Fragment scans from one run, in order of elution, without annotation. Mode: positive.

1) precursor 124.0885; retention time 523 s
- 30-100%: 124.0891
- 10-30%: 124.0405
- 0-10%: 123.0900 / 123.8291 / 123.9619 / 124.0150 / 124.1656

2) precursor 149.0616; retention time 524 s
- 30-100%: 149.0612
- 10-30%: 105.0350
- 0-10%: 116.9720 / 124.9731 / 133.9741 / 144.1914

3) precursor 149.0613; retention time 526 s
- 30-100%: 105.0359 / 149.0604
- 10-30%: 86.0636 / 107.0833 / 122.0656

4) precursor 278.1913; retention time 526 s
- 30-100%: 233.1297 / 278.1916
- 10-30%: 218.1149 / 234.1342
- 0-10%: 101.0730 / 105.0718 / 118.0752 / 143.0645 / 152.0583 / 167.1077 / 178.0757 / 190.0758 / 204.0912 / 219.1186 / 220.1507 / 225.1516 / 238.1817 / 273.7219

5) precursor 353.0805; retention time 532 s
- 30-100%: 351.2185 / 353.0765
- 10-30%: 97.0647 / 102.0587 / 109.1026 / 137.1310 / 196.9781 / 226.9570 / 283.1588 / 312.2806 / 313.3283 / 317.2427 / 324.0342 / 332.2949 / 340.0434 / 351.1367 / 351.1727 / 351.3304

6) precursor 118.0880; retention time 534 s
- 30-100%: 118.0893
- 10-30%: 78.9529 / 100.1121

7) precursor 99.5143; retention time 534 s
- 30-100%: 88.0035 / 99.5144

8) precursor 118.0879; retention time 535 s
- 30-100%: 118.0882
- 10-30%: 117.9610 / 117.9955 / 118.1229

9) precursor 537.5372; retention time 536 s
- 30-100%: 282.2812 / 537.5372
- 10-30%: 281.2980 / 283.2842 / 338.1121 / 365.1689 / 477.2917 / 499.2748
- 0-10%: 108.0887 / 130.1624 / 133.0898 / 137.1113 / 175.1311 / 176.7891 / 256.2540 / 299.3120 / 309.1052 / 337.1063

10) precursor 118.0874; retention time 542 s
- 30-100%: 118.0877
- 10-30%: 90.0100

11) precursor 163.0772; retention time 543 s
- 30-100%: 105.0349 / 106.0367 / 134.9605 / 136.9841 / 163.0756
- 10-30%: 105.0585

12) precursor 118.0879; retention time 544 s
- 30-100%: 118.0872
- 10-30%: 84.6586

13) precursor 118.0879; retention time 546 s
- 30-100%: 118.0874
- 10-30%: 116.9782 / 117.1086 / 117.9607 / 118.1205

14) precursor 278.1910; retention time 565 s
- 30-100%: 278.1916
- 10-30%: 91.0556 / 105.0713 / 203.0849 / 218.1102 / 233.1343
- 0-10%: 117.0706 / 144.9608 / 151.0988 / 178.0774 / 191.0854 / 193.0995 / 204.0940 / 205.1064 / 206.1094 / 234.1387 / 251.8651 / 261.8942

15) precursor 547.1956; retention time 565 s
- 30-100%: 337.1068 / 338.1053
- 10-30%: 233.0792
- 0-10%: 130.1612 / 130.9562 / 193.1658 / 234.1004 / 235.1265 / 248.9146 / 278.1000 / 333.0665 / 335.2176 / 371.1645 / 401.2857 / 429.1953 / 488.3387 / 545.3708 / 545.4114

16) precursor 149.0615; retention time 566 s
- 30-100%: 105.0351 / 149.0602
- 10-30%: 91.0540 / 116.9718 / 122.0962 / 123.9682

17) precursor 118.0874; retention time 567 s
- 30-100%: 118.0870
- 10-30%: 100.1139

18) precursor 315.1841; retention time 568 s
- 30-100%: 149.0896
- 10-30%: 150.0919 / 272.2929
- 0-10%: 105.0559 / 107.9907 / 111.1032 / 129.1201 / 150.0642 / 150.8177 / 163.1299 / 185.1751 / 187.1171 / 231.2192 / 281.2290 / 295.0232

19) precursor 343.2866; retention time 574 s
- 30-100%: 163.1395
- 10-30%: 82.9780 / 91.0131 / 105.0745 / 163.0163 / 163.1711 / 164.1428 / 173.1270 / 175.1788 / 215.2212 / 223.2192 / 295.2993 / 327.3336 / 328.3344 / 333.9023 / 340.8812 / 341.3939
- 0-10%: 165.1454

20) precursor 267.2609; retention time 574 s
- 30-100%: 267.2614
- 10-30%: 121.1169 / 121.1453 / 129.1515 / 134.0736 / 141.1400 / 161.1911 / 175.1788 / 183.2162 / 191.1423 / 194.2361 / 207.1831 / 208.1344 / 210.2076 / 222.9489 / 232.2773 / 265.2680
- 0-10%: 249.2579

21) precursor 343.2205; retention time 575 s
- 30-100%: 163.1079
- 10-30%: 90.9976 / 105.0526 / 106.0653 / 132.1329 / 164.1116 / 225.1440 / 242.0783 / 341.3320 / 341.3631
- 0-10%: 133.1105 / 143.1370 / 165.1203 / 213.1174 / 227.0032 / 237.1423 / 271.1130 / 281.2522

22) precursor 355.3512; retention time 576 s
- 30-100%: 355.3503
- 10-30%: 191.1800 / 213.1581 / 245.8479 / 271.1752 / 323.2375 / 332.2168 / 353.1451 / 353.3367
- 0-10%: 87.0604 / 148.9169 / 160.1750 / 272.1320 / 275.2598 / 277.2325 / 311.2834 / 353.2704 / 353.2804

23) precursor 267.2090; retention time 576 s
- 30-100%: 267.2097
- 10-30%: 95.1323 / 97.1213 / 98.9372 / 99.0001 / 157.1525 / 173.1279 / 207.1893 / 209.1513 / 223.1884 / 234.0451 / 244.0620 / 249.1982 / 265.2076
- 0-10%: 107.9862 / 113.0119 / 157.1126 / 250.2062

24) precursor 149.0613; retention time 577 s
- 30-100%: 105.0351 / 149.0602
- 10-30%: 104.9975 / 107.0628 / 107.9635 / 126.9688

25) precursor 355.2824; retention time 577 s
- 30-100%: 355.2826
- 10-30%: 353.2777
- 0-10%: 79.9894 / 118.0904 / 124.9797 / 161.0185 / 163.0698 / 189.0522 / 227.8411 / 257.0115 / 274.8973 / 279.1853 / 283.1719 / 289.2285 / 297.1283 / 313.1768 / 336.2087 / 353.0876

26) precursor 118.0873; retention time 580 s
- 30-100%: 118.0891
- 10-30%: 117.0819 / 118.1283
- 0-10%: 118.1533

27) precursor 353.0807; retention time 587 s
- 30-100%: 98.9202 / 351.1190 / 351.2163 / 353.0797
- 10-30%: 137.0052 / 141.0907 / 142.9504 / 165.0976 / 192.9009 / 239.1614 / 251.1686 / 284.1094 / 286.0829 / 321.1990 / 333.0342 / 334.2070 / 337.1972 / 351.1772

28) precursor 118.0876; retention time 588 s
- 30-100%: 118.0881
- 10-30%: 89.0284 / 114.9598

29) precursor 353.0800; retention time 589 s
- 30-100%: 351.2130 / 353.0819
- 10-30%: 96.9197 / 115.1132 / 115.9593 / 173.1471 / 186.0820 / 194.0428 / 196.1084 / 215.1448 / 259.8492 / 291.1663 / 333.1963 / 334.3139 / 337.2264 / 350.9352 / 351.1804 / 351.2541

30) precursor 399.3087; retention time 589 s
- 30-100%: 399.3098
- 10-30%: 397.2915
- 0-10%: 96.9256 / 130.1598 / 142.9527 / 147.0892 / 149.0582 / 233.0798 / 247.1210 / 254.0341 / 272.7986 / 309.2107 / 315.0052 / 327.2013 / 337.1899 / 338.1084 / 379.2188 / 397.3201

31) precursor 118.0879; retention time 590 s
- 30-100%: 118.0875
- 10-30%: 93.3235 / 100.1120 / 100.5102

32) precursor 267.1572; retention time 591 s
- 30-100%: 267.1580
- 10-30%: 205.1261 / 219.8823 / 226.2086
- 0-10%: 100.0662 / 175.8939 / 180.2228 / 209.1198 / 219.9707 / 249.1060 / 249.1437 / 250.1865 / 253.1413

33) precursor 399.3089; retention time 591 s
- 30-100%: 397.3097 / 399.3067
- 10-30%: 110.1077 / 162.0138 / 184.0834 / 203.1238 / 225.2231 / 243.7979 / 299.1635 / 316.1138 / 327.1939 / 328.8392 / 338.1138 / 339.1397 / 341.0186 / 350.8718 / 365.1601
- 0-10%: 337.1048

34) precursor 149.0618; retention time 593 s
- 30-100%: 106.0370 / 149.0630
- 10-30%: 91.0524 / 93.0704 / 105.0384 / 116.9700 / 121.9649 / 132.0828 / 139.9929

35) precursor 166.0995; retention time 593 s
- 30-100%: 124.0874 / 166.0974
- 10-30%: 111.0947 / 120.0820 / 125.0684 / 125.0865 / 149.0391 / 149.0853 / 149.9433 / 150.0674
- 0-10%: 120.8478 / 124.1081 / 138.8802

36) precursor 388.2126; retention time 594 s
- 30-100%: 90.9785 / 194.9942 / 203.2547 / 228.1178 / 233.9126 / 241.1519 / 244.0096 / 254.1804 / 283.0153 / 300.7859 / 335.3643 / 340.8984 / 341.1994 / 344.9034 / 358.8713 / 385.8680 / 386.2586 / 388.2073

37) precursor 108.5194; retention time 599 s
- 30-100%: 87.0044 / 98.0158
- 10-30%: 77.9996 / 86.0062 / 89.9409 / 95.0125 / 96.0094
- 0-10%: 82.9951 / 89.0057 / 90.9062 / 90.9469 / 97.0097 / 99.0171 / 99.9072 / 106.1348

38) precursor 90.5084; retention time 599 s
- 30-100%: 87.0060 / 88.0053 / 89.0036
- 10-30%: 77.9998 / 79.0196 / 88.0237
- 0-10%: 78.8697 / 79.0017 / 84.0032

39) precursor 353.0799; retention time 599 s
- 30-100%: 351.2114 / 353.0773
- 10-30%: 127.0840 / 148.9587 / 177.9430 / 228.9375 / 236.1794 / 237.8289 / 250.9354 / 280.8883 / 287.8371 / 289.9285 / 305.1482 / 329.1817 / 330.9984 / 335.3015 / 347.0728 / 351.1755

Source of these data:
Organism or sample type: Homo sapiens
Instrument: maXis
Preparation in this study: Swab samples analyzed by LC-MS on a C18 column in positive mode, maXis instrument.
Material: skin swab, eye
Method: C18 column, positive mode, maXis
Title: Surferbiome London
Tags: surferbiome, american gut
